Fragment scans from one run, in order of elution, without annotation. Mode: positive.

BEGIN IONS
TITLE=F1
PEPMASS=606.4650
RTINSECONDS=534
606.4661 100
597.9496 39
173.1552 22
598.4621 18
600.4328 12
298.7411 9
603.4543 6
599.0087 6
600.9315 6
231.1971 5
598.9581 5
272.1833 4
269.7234 4
313.1992 4
115.1101 4
175.1615 4
246.1174 4
328.2610 4
END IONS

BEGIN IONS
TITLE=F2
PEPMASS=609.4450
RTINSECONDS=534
606.9671 100
606.4700 87
609.4450 71
607.4659 56
598.4557 39
173.1544 25
597.9510 24
429.2760 17
277.2147 15
599.4689 13
115.1142 13
212.1701 11
269.7153 11
295.2260 11
600.9312 10
598.9565 9
233.1775 8
387.2631 8
END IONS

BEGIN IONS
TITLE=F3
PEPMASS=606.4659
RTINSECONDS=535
606.4648 100
597.9543 21
598.4558 20
173.1552 10
115.1128 6
600.9243 6
231.1958 5
261.2086 5
298.7436 4
233.1746 4
117.0915 4
600.4283 4
604.4608 3
279.2252 3
598.9541 3
601.4429 3
510.4102 3
603.4511 3
END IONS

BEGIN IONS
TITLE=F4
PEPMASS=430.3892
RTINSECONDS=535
295.2635 100
296.2678 29
145.1210 18
177.0907 18
309.2811 13
411.3631 13
95.0845 11
163.1329 11
105.0348 9
394.3666 8
414.3660 8
271.1977 7
191.1795 7
357.3018 7
428.2841 7
107.0690 7
123.0400 7
125.1385 6
END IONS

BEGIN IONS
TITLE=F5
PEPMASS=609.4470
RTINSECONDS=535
609.4467 100
606.9688 98
607.4705 75
606.4673 55
597.9522 27
600.4316 21
598.4551 20
173.1516 16
115.1115 15
601.4332 15
233.1744 13
117.0895 12
241.2030 12
599.4628 12
269.7207 12
600.9372 11
270.2220 11
289.2341 10
END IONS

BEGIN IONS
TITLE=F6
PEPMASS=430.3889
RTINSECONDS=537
295.2625 100
296.2660 34
413.3588 10
177.0921 9
233.1159 9
145.1234 8
239.0811 7
394.3640 7
413.2612 7
106.0704 7
147.0462 7
173.0978 6
348.7389 6
385.3757 6
163.1322 6
91.0517 6
252.2452 6
369.3732 6
END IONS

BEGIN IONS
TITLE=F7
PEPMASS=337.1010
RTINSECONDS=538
337.1030 100
309.9002 4
279.2668 4
283.0176 4
335.2151 4
149.0592 4
277.6940 4
143.0042 3
151.1127 3
298.0032 3
319.3026 3
334.1602 3
END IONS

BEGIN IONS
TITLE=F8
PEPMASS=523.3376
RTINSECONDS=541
523.3381 100
441.3573 23
442.3597 9
521.4271 6
521.3611 6
177.0919 5
237.2155 5
149.0608 5
521.2383 4
253.1851 4
443.3660 4
105.0723 4
336.3033 4
520.3984 4
107.9700 4
321.2314 4
499.0058 3
163.0758 3
END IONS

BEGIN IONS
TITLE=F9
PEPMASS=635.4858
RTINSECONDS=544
635.4898 100
626.9720 34
627.4560 19
173.1523 12
627.4971 12
175.1313 11
328.2583 11
627.9957 11
633.4274 10
117.0924 10
630.4781 9
592.9728 7
629.5148 7
629.9556 7
174.1775 7
463.9112 7
345.2549 6
115.1092 6
END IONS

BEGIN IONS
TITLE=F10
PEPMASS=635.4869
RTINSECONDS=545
635.4869 100
627.4775 16
626.9742 15
627.9819 10
115.1121 9
173.1530 7
298.7382 7
269.7160 6
633.4597 6
327.7685 5
632.4565 5
629.4509 5
231.1932 4
233.1713 3
545.3691 3
615.5787 3
629.9570 3
633.4164 3
END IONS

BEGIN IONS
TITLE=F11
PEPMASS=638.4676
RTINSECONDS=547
638.4669 100
635.4886 77
635.9897 75
636.4902 37
626.9720 27
627.9750 14
629.9447 12
117.0894 9
211.0917 8
629.4451 8
173.1529 8
115.1131 7
118.0914 7
298.7398 7
627.4732 5
232.2013 5
269.7263 5
371.2438 5
END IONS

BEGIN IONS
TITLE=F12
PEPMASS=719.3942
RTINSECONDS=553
719.3950 100
599.4445 29
600.4395 13
716.5305 11
717.5027 11
716.5708 10
423.3527 10
600.7346 10
555.4539 9
531.4209 9
716.4802 9
117.0650 9
227.9994 9
631.3411 9
153.0842 8
704.5287 8
175.1442 8
305.2480 8
END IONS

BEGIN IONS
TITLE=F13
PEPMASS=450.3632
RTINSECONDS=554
450.3599 100
149.0233 16
433.2004 15
155.0761 12
106.0365 12
195.1244 10
150.0220 9
447.3539 9
137.0911 9
433.3584 8
132.9989 8
135.1146 8
141.1626 8
150.8122 8
177.0932 8
237.0530 8
240.9015 8
328.1282 8
END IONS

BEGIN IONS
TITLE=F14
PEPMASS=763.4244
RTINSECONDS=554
763.4292 100
761.4218 21
643.4747 21
661.4700 16
760.5656 16
761.5558 11
487.3216 10
760.5223 9
261.1515 8
662.5137 8
645.4743 8
644.4695 7
760.6177 7
243.1442 7
261.1161 7
423.3466 7
95.0875 6
283.1132 6
END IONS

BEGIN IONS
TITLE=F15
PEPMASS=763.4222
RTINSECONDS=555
763.4222 100
643.4774 33
761.4203 23
644.4735 16
239.0864 15
337.1066 14
663.4943 10
279.2304 9
599.4561 9
700.4816 8
309.1393 8
571.4023 8
123.1180 7
241.0806 7
471.2891 7
759.5806 7
749.5446 7
760.5298 7
END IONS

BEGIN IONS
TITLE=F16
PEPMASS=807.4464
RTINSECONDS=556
807.4520 100
687.5013 17
688.5011 12
705.4939 11
803.6123 11
796.5599 8
803.5428 8
744.5392 8
804.6582 8
265.0995 8
334.2184 8
348.3269 8
706.4976 8
421.2261 7
708.5144 7
804.6082 7
158.9982 7
459.2798 7
END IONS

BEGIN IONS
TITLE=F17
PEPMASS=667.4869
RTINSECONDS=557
667.4899 100
664.5085 90
665.0098 84
665.5110 52
173.1553 20
655.9911 13
117.0906 10
656.4915 9
231.1976 9
241.2041 8
233.1751 8
658.4802 8
429.2783 7
657.4747 7
115.1121 7
656.9978 5
663.9875 5
289.2358 5
END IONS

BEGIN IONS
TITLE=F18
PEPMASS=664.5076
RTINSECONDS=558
664.5085 100
656.4949 14
173.1532 13
655.9987 12
115.1101 8
117.0927 7
657.0018 7
231.1969 6
269.7232 5
298.7382 5
233.1727 5
658.9824 5
330.2460 4
658.4689 4
661.4756 3
328.2557 3
657.4975 3
662.4764 3
END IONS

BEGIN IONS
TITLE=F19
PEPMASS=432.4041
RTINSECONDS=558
297.2798 100
298.2814 23
415.3787 10
145.1203 5
233.1274 4
163.1336 3
416.3822 3
END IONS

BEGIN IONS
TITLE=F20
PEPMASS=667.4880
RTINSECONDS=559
664.5128 100
667.4891 80
665.0105 76
665.5125 41
173.1522 16
115.1122 12
656.4957 12
655.9948 11
117.0910 8
656.9958 8
231.1945 6
658.4721 6
269.7236 4
658.9694 4
617.4179 4
659.4943 4
232.1964 4
328.2652 4
END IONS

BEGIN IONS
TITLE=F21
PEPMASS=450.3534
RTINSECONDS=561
311.2931 100
177.0905 86
105.0343 34
178.0917 15
312.2993 14
335.2987 12
205.1134 8
185.1380 7
414.2074 7
149.0591 6
249.1306 6
327.3039 6
397.2977 6
163.0782 6
433.2150 6
435.2086 6
447.3285 6
81.0743 5
END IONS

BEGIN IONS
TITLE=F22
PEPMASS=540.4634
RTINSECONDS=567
211.1338 100
522.4917 57
193.1242 29
492.4808 18
250.2577 18
504.4756 16
212.1349 13
251.2532 13
133.1002 11
523.4872 9
129.0569 9
268.2678 7
524.4929 7
538.4233 7
157.1008 6
226.0910 6
283.1769 6
96.0809 5
END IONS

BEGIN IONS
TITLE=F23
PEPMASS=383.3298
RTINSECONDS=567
383.3311 100
121.1010 7
173.1475 7
227.1327 7
211.1432 7
137.1377 6
189.1011 6
198.1397 6
213.1590 6
123.1136 6
254.9422 6
129.0952 6
348.1933 6
381.2693 4
END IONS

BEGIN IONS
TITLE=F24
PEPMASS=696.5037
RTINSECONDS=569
696.5084 100
693.5306 76
694.0339 72
679.4495 31
694.5243 24
686.0031 21
685.0173 20
567.3235 16
117.0909 14
173.1526 14
623.3936 14
231.1949 13
493.2492 13
680.4529 13
568.3192 12
549.3173 12
175.1325 10
532.9077 10
END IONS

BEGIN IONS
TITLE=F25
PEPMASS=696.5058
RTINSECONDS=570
694.0302 100
693.5296 82
696.5037 54
694.5380 43
679.4545 21
173.1545 19
115.1130 14
624.3845 13
567.3161 12
551.3245 10
694.9870 10
117.0901 9
685.5170 9
605.3796 9
234.1747 8
395.2572 8
511.2609 8
233.1773 7
END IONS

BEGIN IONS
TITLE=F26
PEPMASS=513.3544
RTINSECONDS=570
513.3511 100
493.4806 11
323.2916 9
465.3912 9
493.4156 8
157.1133 7
193.1585 7
283.2852 7
492.4906 7
236.2363 6
238.2454 6
158.1168 6
175.0233 6
226.9559 6
242.9117 6
465.7755 6
210.8860 6
269.2597 6
END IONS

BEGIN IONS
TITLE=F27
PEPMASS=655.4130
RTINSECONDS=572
655.4162 100
338.1009 16
337.1112 14
652.5861 11
111.1165 10
653.5480 10
95.0875 9
105.0356 9
256.0832 9
114.0725 9
161.0835 9
217.1576 8
497.3101 8
506.9074 8
231.1963 8
239.2501 8
247.0447 8
249.1777 8
END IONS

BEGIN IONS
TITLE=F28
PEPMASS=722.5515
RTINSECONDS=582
722.5444 100
309.2784 20
115.1140 19
429.2925 17
714.5260 17
719.5038 16
719.6219 16
307.2645 14
290.2383 13
301.7114 13
232.1998 13
685.5785 13
504.3810 12
718.5314 12
215.1433 12
239.1947 12
269.7198 12
337.1080 12
END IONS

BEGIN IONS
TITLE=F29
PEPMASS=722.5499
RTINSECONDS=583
722.5504 100
720.5947 7
719.5294 7
115.1146 6
117.0938 6
719.6143 6
714.5635 6
173.1540 6
439.3503 6
714.0354 6
307.2626 5
308.2570 5
201.1628 5
718.6021 5
323.2607 4
717.8599 4
185.1380 4
232.1768 4
END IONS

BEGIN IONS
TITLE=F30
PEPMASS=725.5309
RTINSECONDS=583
723.0562 100
725.5311 81
722.5495 73
723.5592 70
173.1558 26
356.7906 21
115.1108 20
714.0361 15
723.9952 14
117.0922 12
714.5606 12
157.1207 10
394.8087 9
116.1139 9
714.6031 9
212.1816 8
311.0282 8
685.4445 8
END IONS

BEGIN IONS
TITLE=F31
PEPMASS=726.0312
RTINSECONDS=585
723.0540 100
723.5565 70
726.0335 56
722.5502 42
724.0500 30
173.1535 24
115.1120 17
714.0292 16
714.5421 13
232.1953 11
117.0897 10
715.0352 9
427.2946 9
219.2109 8
231.2026 8
429.2864 8
485.3356 8
412.3646 7
END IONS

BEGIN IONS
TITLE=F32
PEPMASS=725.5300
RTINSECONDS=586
725.5317 100
723.0536 88
722.5526 76
723.5558 59
173.1536 16
115.1100 7
714.5346 7
722.0223 6
576.5001 6
231.1939 6
714.0326 5
233.1727 4
718.5250 4
174.1653 4
716.5111 4
722.3481 4
117.0919 4
371.2523 4
END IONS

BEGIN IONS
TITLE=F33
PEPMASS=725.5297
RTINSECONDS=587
723.0521 100
725.5298 78
722.5506 78
723.5541 44
714.0320 12
117.0902 11
714.5391 9
173.1573 8
115.1113 7
716.5056 7
715.0417 5
337.1008 4
722.8724 4
233.1794 4
371.2407 4
174.1554 4
716.0402 4
722.0358 3
END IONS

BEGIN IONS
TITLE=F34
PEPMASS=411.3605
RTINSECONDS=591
411.3623 100
409.3344 15
159.1210 10
142.1186 9
95.0836 9
379.2908 9
128.0625 8
149.1344 8
186.1215 8
322.8012 8
163.1037 7
176.1220 7
207.2062 7
109.1072 7
133.1021 7
135.1170 7
161.0996 7
208.9070 7
END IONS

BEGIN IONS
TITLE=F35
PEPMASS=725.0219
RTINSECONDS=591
722.5467 100
723.0477 100
725.0292 84
173.1521 14
115.1109 13
714.5315 12
231.1955 7
298.7347 7
117.0897 6
411.3594 6
714.0372 6
581.5042 6
369.2602 6
715.1616 6
232.2042 5
721.5574 5
723.3670 5
319.2457 5
END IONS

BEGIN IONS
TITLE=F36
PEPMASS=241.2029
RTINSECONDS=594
241.2025 100
123.1158 6
198.9410 5
176.9595 4
215.1550 4
216.9497 4
210.9149 4
201.9746 4
113.0647 4
206.9314 4
199.9483 3
232.8773 3
105.0315 3
125.9918 3
207.1431 3
236.9550 3
144.9630 3
156.8865 3
END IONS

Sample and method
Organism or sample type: Homo sapiens
Instrument: maXis
Material: skin swab
Title: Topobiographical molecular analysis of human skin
